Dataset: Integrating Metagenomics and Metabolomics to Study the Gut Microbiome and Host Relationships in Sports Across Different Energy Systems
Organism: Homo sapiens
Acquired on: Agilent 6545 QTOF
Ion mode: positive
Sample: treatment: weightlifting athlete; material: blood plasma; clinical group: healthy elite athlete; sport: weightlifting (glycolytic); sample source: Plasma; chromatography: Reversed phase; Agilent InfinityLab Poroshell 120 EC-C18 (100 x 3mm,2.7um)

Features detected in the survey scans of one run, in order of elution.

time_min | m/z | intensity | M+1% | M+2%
11.81 | 660.237 | 1.2e3 | - | -
11.83 | 616.463 | 2.6e3 | 47 | -
11.83 | 133.086 | 1.4e3 | - | -
11.85 | 572.437 | 2.9e3 | 47 | -
11.85 | 316.286 | 2.1e3 | - | -
11.85 | 221.118 | 1.3e3 | - | -
11.86 | 528.410 | 3.3e3 | 32 | -
11.86 | 592.340 | 3.3e3 | - | -
11.86 | 291.254 | 1.7e3 | - | -
11.86 | 121.028 | 1.6e3 | - | -
11.88 | 135.044 | 7.4e3 | - | -
11.88 | 484.386 | 2.7e3 | 36 | -
11.88 | 335.280 | 2.1e3 | - | -
11.88 | 333.148 | 1.8e3 | - | -
11.88 | 281.249 | 1.3e3 | - | -
11.89 | 149.023 | 6.1e3 | - | -
11.89 | 161.096 | 3.0e3 | - | -
11.89 | 440.358 | 2.4e3 | - | -
11.89 | 379.306 | 2.1e3 | - | -
11.89 | 396.332 | 1.6e3 | - | -
11.89 | 423.332 | 1.5e3 | - | -
11.89 | 467.356 | 1.4e3 | - | -
11.89 | 149.060 | 1.3e3 | - | -
11.91 | 283.264 | 3.0e3 | - | -
11.91 | 78.997 | 2.6e3 | - | -
11.91 | 102.947 | 1.4e3 | - | -
11.93 | 581.310 | 7.4e3 | 52 | -
11.94 | 540.367 | 6.1e3 | 36 | -
11.94 | 440.315 | 3.0e3 | - | -
11.94 | 447.348 | 1.8e3 | - | -
11.94 | 107.085 | 1.6e3 | - | -
11.94 | 121.040 | 1.2e3 | - | -
11.96 | 219.174 | 2.8e3 | - | -
11.96 | 309.280 | 1.5e3 | - | -
11.96 | 568.428 | 1.3e3 | - | -
11.96 | 419.257 | 1.2e3 | - | -
11.98 | 462.300 | 5.6e3 | - | -
11.98 | 308.295 | 3.2e3 | - | -
11.98 | 579.226 | 2.9e3 | - | -
11.98 | 536.228 | 2.7e3 | - | -
11.98 | 547.161 | 1.8e3 | - | -
11.98 | 207.175 | 1.6e3 | - | -
11.98 | 279.233 | 1.5e3 | - | -
11.98 | 158.154 | 1.3e3 | - | -
11.99 | 427.402 | 5.5e3 | - | -
11.99 | 1001.659 | 3.8e3 | 65 | -
11.99 | 546.400 | 1.4e3 | - | -
11.99 | 227.201 | 1.3e3 | - | -
11.99 | 660.236 | 1.3e3 | - | -
12.01 | 644.264 | 3.7e3 | - | -
12.01 | 660.306 | 2.7e3 | - | -
12.01 | 367.285 | 2.7e3 | - | -
12.01 | 632.314 | 2.7e3 | - | -
12.01 | 669.203 | 2.3e3 | - | -
12.01 | 679.233 | 2.0e3 | - | -
12.01 | 790.572 | 1.5e3 | - | -
12.01 | 265.253 | 1.3e3 | - | -
12.03 | 572.372 | 7.7e3 | 38 | -
12.03 | 1027.667 | 3.5e3 | 66 | -
12.03 | 689.261 | 3.2e3 | - | -
12.03 | 613.243 | 1.8e3 | - | -
12.03 | 614.251 | 1.6e3 | - | -
12.03 | 607.312 | 1.4e3 | - | -
12.04 | 1017.690 | 5.5e3 | 56 | -
12.04 | 1026.694 | 4.3e3 | - | -
12.04 | 576.275 | 3.6e3 | 48 | -
12.04 | 534.339 | 3.5e3 | 60 | -
12.04 | 617.278 | 3.0e3 | - | -
12.04 | 1042.679 | 1.9e3 | - | -
12.04 | 889.341 | 1.7e3 | - | -
12.04 | 582.287 | 1.5e3 | - | -
12.04 | 714.344 | 1.4e3 | - | -
12.04 | 644.459 | 1.4e3 | - | -
12.04 | 960.652 | 1.4e3 | - | -
12.04 | 505.389 | 1.3e3 | - | -
12.04 | 834.600 | 1.2e3 | - | -
12.06 | 809.487 | 7.9e3 | 84 | -
12.06 | 125.000 | 6.9e3 | - | -
12.06 | 625.456 | 5.9e3 | - | -
12.06 | 541.328 | 5.8e3 | 59 | -
12.06 | 1034.689 | 5.7e3 | 121 | -
12.06 | 794.014 | 5.6e3 | 98 | -
12.06 | 867.358 | 5.2e3 | 54 | -
12.06 | 1087.670 | 5.0e3 | 72 | 35
12.06 | 258.110 | 4.8e3 | - | -
12.06 | 639.436 | 4.5e3 | 37 | -
12.06 | 533.340 | 3.6e3 | 79 | -
12.06 | 802.002 | 3.4e3 | - | -
12.06 | 805.008 | 3.4e3 | 69 | -
12.06 | 590.331 | 3.4e3 | 50 | 69
12.06 | 624.281 | 3.3e3 | - | -
12.06 | 1050.162 | 2.8e3 | 146 | -
12.06 | 596.372 | 2.7e3 | - | -
12.06 | 1056.619 | 2.6e3 | 84 | -
12.06 | 1051.666 | 2.6e3 | - | -
12.06 | 820.478 | 2.5e3 | 98 | -
12.06 | 1082.155 | 2.4e3 | 191 | -
12.06 | 1062.676 | 2.3e3 | 118 | -
12.06 | 593.278 | 1.9e3 | - | -
12.06 | 166.062 | 1.6e3 | - | -
